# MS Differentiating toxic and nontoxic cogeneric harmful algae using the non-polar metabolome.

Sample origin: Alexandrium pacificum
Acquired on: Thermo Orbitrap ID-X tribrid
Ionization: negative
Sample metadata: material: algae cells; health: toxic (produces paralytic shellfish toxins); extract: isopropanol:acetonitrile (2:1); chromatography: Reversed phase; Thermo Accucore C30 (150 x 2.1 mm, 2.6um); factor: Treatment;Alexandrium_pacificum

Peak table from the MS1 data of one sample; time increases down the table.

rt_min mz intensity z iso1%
2.01 429.286 3.4e5 1 20
2.01 271.228 2.3e5 - -
2.01 699.381 2.2e5 - -
2.01 716.393 1.2e5 2 53
2.01 1654.089 1.2e5 1 72
2.01 759.501 1.1e5 - -
2.01 1013.703 1.1e5 1 69
2.01 255.233 1.0e5 - -
2.02 1164.721 3.2e5 1 68
2.02 1092.723 2.2e5 1 33
2.02 648.342 1.5e5 - -
2.02 1581.087 9.7e4 1 96
2.02 530.868 9.0e4 - -
2.02 619.019 8.7e4 - -
2.02 537.899 8.5e4 - -
2.03 381.231 1.4e5 - -
2.03 470.357 1.4e5 - -
2.04 735.501 2.4e5 - -
2.04 507.370 1.7e5 - -
2.04 333.220 1.5e5 - -
2.04 451.251 1.0e5 - -
2.04 611.033 9.2e4 - -
2.04 594.385 4.9e5 1 39
2.04 603.355 3.0e5 - -
2.04 510.285 1.8e5 - -
2.04 709.384 1.5e5 - -
2.04 994.669 9.5e4 - -
2.05 512.300 2.5e5 - -
2.05 452.279 1.5e5 - -
2.05 670.340 1.3e5 - -
2.05 213.015 9.4e4 - -
2.06 467.338 2.6e5 - -
2.06 425.252 2.4e5 - -
2.06 285.244 1.4e5 - -
2.06 580.339 1.3e5 - -
2.06 496.290 1.3e5 - -
2.06 329.270 8.6e4 - -
2.07 383.328 5.1e5 1 20
2.07 428.302 2.1e5 1 29
2.07 425.258 1.9e5 - -
2.07 386.197 1.7e5 - -
2.07 725.396 1.3e5 - -
2.07 341.306 1.2e5 - -
2.08 413.327 5.0e5 - -
2.08 661.485 4.3e5 1 30
2.08 789.331 4.0e5 1 55
2.08 560.380 3.8e5 1 35
2.08 407.317 3.3e5 1 22
2.08 451.180 1.2e5 - -
2.08 542.280 1.1e5 - -
2.08 418.273 1.0e5 - -
2.08 374.239 9.1e4 - -
2.09 665.325 2.0e5 1 41
2.09 341.004 1.7e5 - -
2.09 275.202 1.4e5 - -
2.10 375.236 4.0e5 1 27
2.10 610.473 3.7e5 1 35
2.10 655.205 2.1e5 1 45
2.10 410.236 1.7e5 - -
2.10 531.319 1.6e5 - -
2.10 469.285 1.6e5 - -
2.10 536.301 1.1e5 - -
2.10 761.461 9.8e4 - -
2.11 401.164 5.3e5 - -
2.11 699.195 4.5e5 1 44
2.11 489.278 3.9e5 1 32
2.11 639.173 3.8e5 1 45
2.11 401.235 3.2e5 1 22
2.11 499.365 2.8e5 1 33
2.11 200.859 2.2e5 - -
2.11 513.311 1.7e5 - -
2.11 458.162 1.7e5 - -
2.11 391.001 1.6e5 - -
2.11 670.417 1.3e5 - -
2.11 497.258 1.1e5 - -
2.11 683.383 1.1e5 - -
2.11 519.027 9.4e4 - -
2.12 465.359 3.8e5 1 35
2.12 685.179 1.8e5 - -
2.12 391.252 1.8e5 - -
2.12 1025.076 1.1e5 - -
2.12 468.342 1.1e5 - -
2.12 465.018 9.8e4 - -
2.13 481.354 3.1e5 1 41
2.13 565.410 2.3e5 - -
2.13 845.472 1.4e5 1 55
2.13 478.295 1.2e5 - -
2.13 424.294 1.2e5 - -
2.13 667.442 1.1e5 - -
2.13 695.474 1.0e5 - -
2.13 433.012 9.4e4 - -
2.13 614.435 9.3e4 - -
2.13 529.412 9.2e4 - -
2.14 341.269 3.3e5 1 25
2.14 583.421 2.6e5 1 42
2.14 639.447 2.1e5 1 39
2.14 555.390 2.0e5 - -
2.14 854.543 2.0e5 1 67
2.14 684.433 1.9e5 - -
2.14 513.381 1.9e5 - -
